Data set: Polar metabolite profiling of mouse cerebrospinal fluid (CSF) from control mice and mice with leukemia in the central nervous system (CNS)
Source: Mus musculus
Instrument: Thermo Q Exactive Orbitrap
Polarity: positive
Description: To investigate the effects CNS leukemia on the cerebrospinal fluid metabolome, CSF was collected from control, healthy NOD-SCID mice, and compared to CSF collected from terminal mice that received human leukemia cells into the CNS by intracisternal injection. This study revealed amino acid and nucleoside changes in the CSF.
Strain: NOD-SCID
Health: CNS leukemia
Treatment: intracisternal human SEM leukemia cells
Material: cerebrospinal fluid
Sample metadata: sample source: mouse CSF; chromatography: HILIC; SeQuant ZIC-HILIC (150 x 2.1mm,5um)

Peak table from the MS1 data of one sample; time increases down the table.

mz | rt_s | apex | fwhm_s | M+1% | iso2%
340.086 | 589 | 5.0e5 | 24 | - | -
247.139 | 589 | 5.0e5 | 11 | - | -
424.107 | 589 | 4.9e5 | 19 | - | -
276.107 | 589 | 4.4e5 | 35 | - | -
200.103 | 589 | 4.0e5 | 16 | - | -
70.065 | 589 | 4.0e5 | 21 | - | -
74.098 | 589 | 3.5e5 | 46 | - | -
339.139 | 589 | 3.4e5 | 14 | - | -
257.147 | 589 | 3.3e5 | 11 | - | -
207.076 | 589 | 3.2e5 | 29 | - | -
105.074 | 589 | 3.1e5 | 67 | - | -
323.107 | 589 | 2.9e5 | 25 | - | -
431.383 | 589 | 2.6e5 | 14 | - | -
448.107 | 589 | 2.5e5 | 14 | - | -
113.071 | 591 | 2.1e6 | 18 | - | -
275.039 | 591 | 1.6e6 | 13 | - | -
320.097 | 591 | 1.5e6 | 27 | - | -
364.123 | 591 | 1.4e6 | 41 | - | -
116.070 | 591 | 8.5e5 | 19 | - | -
153.071 | 591 | 5.7e5 | 13 | - | -
267.118 | 591 | 5.5e5 | 30 | - | -
89.055 | 591 | 4.3e5 | 13 | - | -
115.086 | 591 | 4.1e5 | 14 | - | -
119.090 | 591 | 3.7e5 | 43 | - | -
131.034 | 591 | 3.4e5 | 19 | - | -
177.100 | 591 | 3.2e5 | 13 | - | -
190.082 | 591 | 2.2e5 | 29 | - | -
107.065 | 592 | 3.6e5 | 13 | - | -
290.050 | 592 | 3.6e5 | 13 | - | -
189.066 | 592 | 3.4e5 | 111 | - | -
250.154 | 594 | 1.4e6 | 27 | - | -
194.066 | 594 | 1.1e6 | 27 | - | -
225.086 | 594 | 4.6e5 | 76 | - | -
167.045 | 594 | 2.6e5 | 30 | - | -
282.118 | 595 | 2.0e6 | 27 | - | -
223.119 | 595 | 1.4e6 | 14 | - | -
277.139 | 595 | 8.0e5 | 16 | - | -
188.175 | 595 | 4.5e5 | 35 | - | -
249.144 | 595 | 4.2e5 | 16 | - | -
346.076 | 595 | 3.0e5 | 10 | - | -
242.126 | 595 | 2.8e5 | 8 | - | -
317.047 | 595 | 2.7e5 | 18 | - | -
218.102 | 595 | 2.4e5 | 24 | - | -
110.071 | 597 | 1.5e6 | 18 | - | -
359.006 | 597 | 1.3e6 | 13 | - | -
312.092 | 597 | 1.2e6 | 16 | - | -
104.107 | 597 | 1.2e6 | 14 | - | -
224.103 | 597 | 7.2e5 | 18 | - | -
324.045 | 597 | 6.4e5 | 14 | - | -
262.050 | 598 | 5.6e5 | 19 | - | -
232.092 | 598 | 4.0e5 | 18 | - | -
187.079 | 598 | 2.9e5 | 8 | - | -
214.099 | 598 | 2.5e5 | 22 | - | -
419.081 | 600 | 2.6e6 | 16 | 15 | -
92.070 | 600 | 1.4e6 | 19 | - | -
437.091 | 600 | 9.8e5 | 19 | - | -
544.011 | 600 | 7.9e5 | 13 | - | -
305.086 | 600 | 6.2e5 | 37 | - | -
652.052 | 600 | 5.5e5 | 27 | - | -
218.113 | 600 | 3.8e5 | 19 | - | -
331.113 | 600 | 3.7e5 | 81 | - | -
405.100 | 600 | 3.3e5 | 30 | - | -
374.119 | 600 | 2.9e5 | 13 | - | -
400.086 | 600 | 2.7e5 | 21 | - | -
282.081 | 600 | 2.5e5 | 13 | - | -
175.023 | 600 | 2.3e5 | 14 | - | -
274.055 | 600 | 2.0e5 | 16 | - | -
139.055 | 602 | 1.8e6 | 11 | - | -
509.075 | 602 | 1.6e6 | 14 | - | -
454.118 | 602 | 1.0e6 | 18 | - | -
134.045 | 602 | 5.0e5 | 10 | - | -
467.126 | 602 | 3.9e5 | 10 | - | -
76.076 | 602 | 3.7e5 | 25 | - | -
166.062 | 603 | 9.8e5 | 18 | - | -
100.039 | 603 | 3.0e5 | 24 | - | -
122.087 | 603 | 3.0e5 | 29 | - | -
459.073 | 605 | 7.8e5 | 16 | - | -
234.076 | 605 | 3.9e5 | 21 | - | -
333.140 | 605 | 3.3e5 | 13 | - | -
245.065 | 605 | 3.2e5 | 22 | - | -
365.105 | 605 | 3.1e5 | 19 | - | -
211.107 | 605 | 2.9e5 | 49 | - | -
221.076 | 606 | 1.8e6 | 68 | - | -
299.036 | 606 | 1.6e6 | 16 | - | -
279.118 | 606 | 1.1e6 | 16 | - | -
173.021 | 606 | 1.0e6 | 13 | - | -
176.055 | 606 | 9.5e5 | 18 | - | -
510.066 | 606 | 9.0e5 | 14 | - | -
602.155 | 606 | 8.8e5 | 14 | - | -
366.083 | 606 | 8.1e5 | 18 | - | -
271.092 | 606 | 7.6e5 | 37 | - | -
442.118 | 606 | 4.7e5 | 13 | - | -
315.010 | 606 | 3.5e5 | 11 | - | -
98.984 | 606 | 3.4e5 | 10 | - | -
140.010 | 606 | 3.2e5 | 8 | - | -
530.054 | 606 | 2.8e5 | 6 | - | -
183.029 | 606 | 2.8e5 | 13 | - | -
276.090 | 606 | 2.7e5 | 35 | - | -
414.005 | 606 | 2.1e5 | 13 | - | -
128.034 | 608 | 2.5e6 | 57 | - | -
247.044 | 608 | 1.6e6 | 18 | - | -
321.044 | 608 | 1.3e6 | 16 | - | -
321.053 | 608 | 8.7e5 | 14 | - | -
360.149 | 608 | 6.4e5 | 14 | - | -
482.149 | 608 | 6.1e5 | 35 | - | -
201.039 | 608 | 5.4e5 | 14 | - | -
307.113 | 608 | 3.9e5 | 103 | - | -
172.108 | 608 | 3.6e5 | 18 | - | -
171.028 | 608 | 3.0e5 | 11 | - | -
436.341 | 608 | 3.0e5 | 35 | - | -
199.071 | 608 | 2.8e5 | 16 | - | -
145.061 | 608 | 2.3e5 | 21 | - | -
359.060 | 610 | 1.1e6 | 24 | - | -
389.070 | 610 | 9.7e5 | 19 | - | -
270.044 | 610 | 8.1e5 | 16 | - | -
277.150 | 610 | 7.4e5 | 14 | - | -
98.096 | 610 | 6.1e5 | 508 | - | -
287.158 | 610 | 5.8e5 | 11 | - | -
339.120 | 610 | 5.4e5 | 11 | - | -
146.165 | 610 | 4.1e5 | 73 | - | -
187.071 | 610 | 3.5e5 | 52 | - | -
74.024 | 610 | 2.4e5 | 21 | - | -
285.107 | 610 | 2.3e5 | 18 | - | -
72.044 | 611 | 3.3e5 | 29 | - | -
112.087 | 611 | 2.9e5 | 14 | - | -
186.123 | 611 | 2.5e5 | 11 | - | -
388.144 | 611 | 2.4e5 | 8 | - | -
269.047 | 611 | 2.0e5 | 6 | - | -
377.070 | 611 | 2.0e5 | 14 | - | -
166.063 | 613 | 1.7e6 | 16 | - | -
166.077 | 613 | 1.6e6 | 14 | - | -
166.058 | 613 | 4.7e5 | 16 | - | -
428.036 | 613 | 2.8e5 | 10 | - | -
248.123 | 614 | 1.1e6 | 19 | - | -
263.076 | 614 | 4.7e5 | 46 | - | -
234.025 | 614 | 3.9e5 | 10 | - | -
542.134 | 614 | 3.3e5 | 10 | - | -
288.155 | 614 | 2.6e5 | 6 | - | -
166.078 | 616 | 2.0e6 | 27 | - | -
175.082 | 616 | 8.5e5 | 14 | - | -
166.080 | 616 | 7.6e5 | 24 | - | -
377.106 | 616 | 7.0e5 | 11 | - | -
279.154 | 616 | 5.9e5 | 18 | - | -
166.082 | 616 | 4.6e5 | 24 | - | -
216.014 | 616 | 4.0e5 | 8 | - | -
150.064 | 616 | 3.2e5 | 24 | - | -
166.065 | 618 | 2.2e6 | 18 | - | -
423.078 | 618 | 5.1e5 | 8 | - | -
164.128 | 618 | 4.7e5 | 24 | - | -
275.134 | 618 | 4.0e5 | 8 | - | -
308.133 | 618 | 2.9e5 | 19 | - | -
213.040 | 618 | 2.9e5 | 6 | - | -
167.068 | 619 | 1.1e6 | 25 | - | -
166.128 | 619 | 6.5e5 | 22 | - | -
292.113 | 619 | 5.8e5 | 41 | - | -
302.097 | 619 | 3.4e5 | 16 | - | -
119.089 | 619 | 2.2e5 | 21 | - | -
305.097 | 621 | 1.6e6 | 21 | - | -
245.113 | 621 | 1.4e6 | 21 | - | -
215.066 | 621 | 9.7e5 | 19 | - | -
90.091 | 621 | 4.6e5 | 111 | - | -
384.092 | 621 | 4.6e5 | 25 | - | -
106.086 | 621 | 3.7e5 | 24 | - | -
324.128 | 621 | 3.5e5 | 16 | - | -
311.086 | 621 | 3.1e5 | 21 | - | -
207.097 | 621 | 2.8e5 | 29 | - | -
210.076 | 621 | 2.3e5 | 8 | - | -
176.066 | 622 | 1.6e6 | 11 | - | -
132.102 | 622 | 5.6e5 | 43 | - | -
166.013 | 622 | 5.0e5 | 11 | - | -
305.049 | 622 | 4.1e5 | 19 | - | -
305.145 | 622 | 3.9e5 | 11 | - | -
237.107 | 622 | 3.1e5 | 13 | - | -
291.118 | 622 | 2.6e5 | 17 | - | -
236.123 | 624 | 2.1e6 | 13 | - | -
320.108 | 624 | 1.4e6 | 13 | - | -
356.129 | 624 | 1.2e6 | 10 | - | -
233.065 | 624 | 8.5e5 | 11 | - | -
299.086 | 624 | 7.7e5 | 14 | - | -
278.123 | 624 | 7.5e5 | 11 | - | -
428.082 | 624 | 6.0e5 | 10 | - | -
341.097 | 624 | 5.7e5 | 45 | - | -
394.133 | 624 | 4.9e5 | 33 | - | -
193.060 | 624 | 3.9e5 | 156 | - | -
227.066 | 624 | 3.3e5 | 49 | - | -
428.139 | 624 | 2.8e5 | 19 | - | -
197.055 | 624 | 2.6e5 | 13 | - | -
148.054 | 624 | 2.6e5 | 17 | - | -
374.119 | 624 | 2.3e5 | 13 | - | -
311.107 | 624 | 2.1e5 | 11 | - | -
350.107 | 626 | 1.1e6 | 29 | - | -
380.118 | 626 | 1.0e6 | 29 | - | -
303.081 | 626 | 9.4e5 | 35 | - | -
335.107 | 626 | 8.5e5 | 21 | - | -
288.071 | 626 | 7.7e5 | 84 | - | -
374.107 | 626 | 7.7e5 | 35 | - | -
215.055 | 626 | 6.9e5 | 25 | - | -
422.128 | 626 | 6.3e5 | 22 | - | -
450.123 | 626 | 6.2e5 | 21 | - | -
434.128 | 626 | 6.1e5 | 37 | - | -
402.102 | 626 | 5.7e5 | 62 | - | -
436.107 | 626 | 5.7e5 | 22 | - | -
273.071 | 626 | 5.5e5 | 27 | - | -
400.086 | 626 | 5.5e5 | 16 | - | -
392.287 | 626 | 5.2e5 | 486 | - | -
382.133 | 626 | 4.9e5 | 84 | - | -
404.118 | 626 | 4.6e5 | 30 | - | -
224.055 | 626 | 4.6e5 | 45 | - | -
235.056 | 626 | 4.4e5 | 22 | - | -
342.081 | 626 | 4.2e5 | 65 | - | -
332.155 | 626 | 4.0e5 | 8 | - | -
269.076 | 626 | 3.5e5 | 27 | - | -
258.079 | 626 | 3.2e5 | 14 | - | -
379.134 | 626 | 3.0e5 | 18 | - | -
196.081 | 626 | 3.0e5 | 19 | - | -
372.112 | 626 | 3.0e5 | 11 | - | -
294.118 | 626 | 2.6e5 | 16 | - | -
252.118 | 626 | 2.6e5 | 6 | - | -
140.070 | 626 | 2.5e5 | 24 | - | -
376.123 | 626 | 2.5e5 | 22 | - | -
145.097 | 626 | 2.5e5 | 40 | - | -
331.064 | 626 | 2.3e5 | 27 | - | -
178.071 | 627 | 2.2e6 | 37 | - | -
326.107 | 627 | 1.4e6 | 21 | - | -
312.128 | 627 | 1.2e6 | 14 | - | -
242.065 | 627 | 1.1e6 | 37 | - | -
177.066 | 627 | 9.2e5 | 19 | - | -
129.066 | 627 | 9.0e5 | 40 | - | -
221.113 | 627 | 9.0e5 | 43 | - | -
410.128 | 627 | 8.0e5 | 38 | - | -
342.138 | 627 | 7.2e5 | 11 | - | -
285.071 | 627 | 6.8e5 | 16 | - | -
188.055 | 627 | 6.7e5 | 38 | - | -
113.023 | 627 | 6.2e5 | 24 | - | -
262.102 | 627 | 5.6e5 | 27 | - | -
366.065 | 627 | 4.1e5 | 13 | - | -
429.059 | 627 | 4.0e5 | 30 | - | -
340.064 | 627 | 3.7e5 | 16 | - | -
349.123 | 627 | 3.6e5 | 80 | - | -
367.134 | 627 | 3.3e5 | 30 | - | -
309.100 | 627 | 3.3e5 | 17 | - | -
240.050 | 627 | 3.3e5 | 113 | - | -
85.028 | 627 | 3.0e5 | 17 | - | -
255.097 | 627 | 2.2e5 | 13 | - | -
206.066 | 629 | 1.7e6 | 16 | - | -
336.092 | 629 | 1.3e6 | 65 | - | -
216.050 | 629 | 9.6e5 | 22 | - | -
332.097 | 629 | 7.0e5 | 41 | - | -
289.052 | 629 | 6.2e5 | 13 | - | -
295.113 | 629 | 5.2e5 | 27 | - | -
249.059 | 629 | 4.1e5 | 11 | - | -
173.044 | 629 | 3.9e5 | 11 | - | -
275.087 | 630 | 2.8e6 | 25 | 14 | -
276.071 | 630 | 2.1e6 | 25 | 12 | -
174.039 | 630 | 1.4e6 | 16 | - | -
208.081 | 630 | 7.5e5 | 40 | - | -
365.068 | 630 | 4.4e5 | 14 | - | -
248.076 | 632 | 2.3e6 | 60 | 12 | -
290.086 | 632 | 1.7e6 | 22 | - | -
235.092 | 632 | 1.7e6 | 17 | - | -
261.071 | 632 | 1.6e6 | 14 | - | -
217.081 | 632 | 9.2e5 | 19 | - | -
173.055 | 632 | 8.3e5 | 21 | - | -
146.045 | 632 | 7.8e5 | 17 | - | -
360.112 | 632 | 6.1e5 | 21 | - | -
300.070 | 632 | 6.1e5 | 60 | - | -
251.095 | 632 | 4.9e5 | 32 | - | -
254.065 | 632 | 4.6e5 | 38 | - | -
323.107 | 632 | 4.3e5 | 33 | - | -
375.102 | 632 | 3.9e5 | 46 | - | -
178.050 | 632 | 3.6e5 | 13 | - | -
286.055 | 632 | 2.9e5 | 14 | - | -
211.071 | 632 | 2.9e5 | 67 | - | -
478.118 | 632 | 2.8e5 | 13 | - | -
189.095 | 632 | 2.6e5 | 46 | - | -
231.011 | 633 | 2.4e6 | 11 | - | -
260.196 | 633 | 1.9e6 | 17 | - | -
291.082 | 633 | 1.7e6 | 13 | - | -
322.076 | 633 | 1.6e6 | 25 | - | -
164.055 | 633 | 1.5e6 | 11 | - | -
241.030 | 633 | 1.3e6 | 11 | - | -
226.055 | 633 | 1.1e6 | 11 | - | -
352.123 | 633 | 9.0e5 | 60 | - | -
392.118 | 633 | 8.9e5 | 29 | - | -
396.113 | 633 | 8.7e5 | 76 | - | -
365.118 | 633 | 6.6e5 | 43 | - | -
398.128 | 633 | 5.6e5 | 32 | - | -
439.019 | 633 | 5.5e5 | 11 | - | -
447.071 | 633 | 4.6e5 | 19 | - | -
347.107 | 633 | 4.6e5 | 54 | - | -
459.073 | 633 | 4.0e5 | 14 | - | -
317.061 | 633 | 3.0e5 | 6 | - | -
185.111 | 633 | 2.7e5 | 51 | - | -
462.123 | 633 | 2.5e5 | 41 | - | -
225.039 | 633 | 2.2e5 | 13 | - | -
212.055 | 635 | 1.9e6 | 19 | - | -
277.139 | 635 | 1.7e6 | 13 | - | -
304.102 | 635 | 1.6e6 | 84 | - | -
371.060 | 635 | 1.2e6 | 21 | - | -
354.102 | 635 | 8.9e5 | 57 | - | -
338.118 | 635 | 6.5e5 | 38 | - | -
251.040 | 635 | 4.0e5 | 11 | - | -
333.092 | 635 | 3.8e5 | 72 | - | -
349.053 | 635 | 3.1e5 | 10 | - | -
230.053 | 635 | 3.1e5 | 13 | - | -
207.076 | 635 | 3.0e5 | 27 | - | -
449.089 | 635 | 2.7e5 | 16 | - | -
387.103 | 635 | 2.5e5 | 22 | - | -
206.113 | 637 | 1.2e6 | 24 | - | -
393.113 | 637 | 6.5e5 | 17 | - | -
232.069 | 637 | 6.1e5 | 16 | - | -
182.044 | 637 | 5.8e5 | 57 | - | -
180.065 | 637 | 4.3e5 | 57 | - | -
480.134 | 637 | 4.1e5 | 46 | - | -
179.081 | 637 | 2.9e5 | 64 | - | -
392.129 | 637 | 2.5e5 | 22 | - | -
284.133 | 638 | 1.8e6 | 11 | - | -
245.113 | 638 | 1.7e6 | 13 | - | -
309.128 | 638 | 1.5e6 | 13 | - | -
162.112 | 638 | 4.1e5 | 30 | - | -
307.065 | 638 | 4.0e5 | 46 | - | -
291.118 | 638 | 3.8e5 | 16 | - | -
194.092 | 638 | 2.4e5 | 11 | - | -
321.128 | 638 | 2.0e5 | 16 | - | -
189.087 | 640 | 7.6e5 | 41 | - | -
168.029 | 640 | 5.6e5 | 14 | - | -
219.133 | 640 | 5.2e5 | 11 | - | -
276.155 | 640 | 4.6e5 | 8 | - | -
194.045 | 640 | 4.6e5 | 19 | - | -
283.045 | 640 | 2.7e5 | 6 | - | -
121.076 | 640 | 2.0e5 | 18 | - | -
201.050 | 641 | 1.4e6 | 13 | - | -
244.045 | 641 | 1.0e6 | 24 | - | -
122.077 | 641 | 5.6e5 | 11 | - | -
247.139 | 641 | 5.3e5 | 13 | - | -
166.050 | 641 | 4.7e5 | 124 | - | -
247.128 | 641 | 4.3e5 | 13 | - | -
144.102 | 641 | 4.1e5 | 10 | - | -
183.040 | 641 | 3.9e5 | 6 | - | -
353.107 | 641 | 3.6e5 | 35 | - | -
210.076 | 641 | 3.6e5 | 25 | - | -
431.079 | 641 | 3.3e5 | 27 | - | -
425.092 | 641 | 3.1e5 | 11 | - | -
379.086 | 641 | 3.0e5 | 51 | - | -
74.098 | 641 | 2.7e5 | 21 | - | -
414.005 | 641 | 2.4e5 | 13 | - | -
218.102 | 641 | 2.4e5 | 25 | - | -
140.070 | 641 | 2.1e5 | 17 | - | -
316.065 | 643 | 5.4e5 | 70 | - | -
424.144 | 643 | 5.4e5 | 41 | - | -
164.008 | 643 | 3.1e5 | 11 | - | -
109.076 | 643 | 2.3e5 | 13 | - | -
203.102 | 645 | 2.1e6 | 17 | - | -
277.102 | 645 | 1.1e6 | 13 | - | -
263.123 | 645 | 1.0e6 | 14 | - | -
367.076 | 645 | 4.0e5 | 16 | - | -
224.112 | 646 | 6.3e5 | 11 | - | -
194.102 | 646 | 6.2e5 | 14 | - | -
335.096 | 646 | 4.5e5 | 38 | - | -
173.128 | 648 | 2.4e6 | 56 | - | -
272.076 | 648 | 1.8e6 | 43 | - | -
420.112 | 648 | 1.0e6 | 59 | - | -
205.154 | 648 | 7.3e5 | 18 | - | -
270.060 | 648 | 3.9e5 | 46 | - | -
207.061 | 648 | 3.2e5 | 35 | - | -
199.107 | 649 | 2.5e6 | 52 | 9 | -
391.086 | 649 | 1.4e6 | 21 | - | -
306.081 | 649 | 1.4e6 | 43 | - | -
328.086 | 649 | 1.4e6 | 14 | - | -
387.091 | 649 | 8.4e5 | 46 | - | -
390.102 | 649 | 8.2e5 | 72 | - | -
335.072 | 649 | 7.7e5 | 11 | - | -
356.118 | 649 | 7.5e5 | 18 | - | -
208.045 | 649 | 5.8e5 | 107 | - | -
454.154 | 649 | 5.6e5 | 21 | - | -
426.123 | 649 | 5.5e5 | 46 | - | -
414.123 | 649 | 3.7e5 | 59 | - | -
337.123 | 649 | 3.7e5 | 67 | - | -
414.102 | 649 | 3.3e5 | 51 | - | -
333.042 | 649 | 3.3e5 | 14 | - | -
198.039 | 649 | 3.1e5 | 56 | - | -
253.102 | 649 | 2.9e5 | 18 | - | -
250.055 | 649 | 2.9e5 | 11 | - | -
349.075 | 649 | 2.8e5 | 11 | - | -
100.087 | 651 | 1.1e6 | 30 | - | -
334.076 | 651 | 7.7e5 | 76 | - | -
212.212 | 651 | 5.9e5 | 462 | - | -
348.075 | 651 | 4.0e5 | 19 | - | -
284.076 | 651 | 3.4e5 | 52 | - | -
266.149 | 651 | 3.4e5 | 21 | - | -
369.054 | 651 | 2.9e5 | 11 | - | -
436.341 | 651 | 2.9e5 | 30 | - | -
262.055 | 651 | 2.8e5 | 68 | - | -
185.184 | 651 | 2.4e5 | 29 | - | -
319.076 | 653 | 8.5e5 | 21 | - | -
440.139 | 653 | 5.4e5 | 43 | - | -
268.044 | 653 | 3.7e5 | 21 | - | -
468.134 | 653 | 3.2e5 | 103 | - | -
238.055 | 653 | 3.0e5 | 17 | - | -
346.233 | 653 | 2.6e5 | 10 | - | -
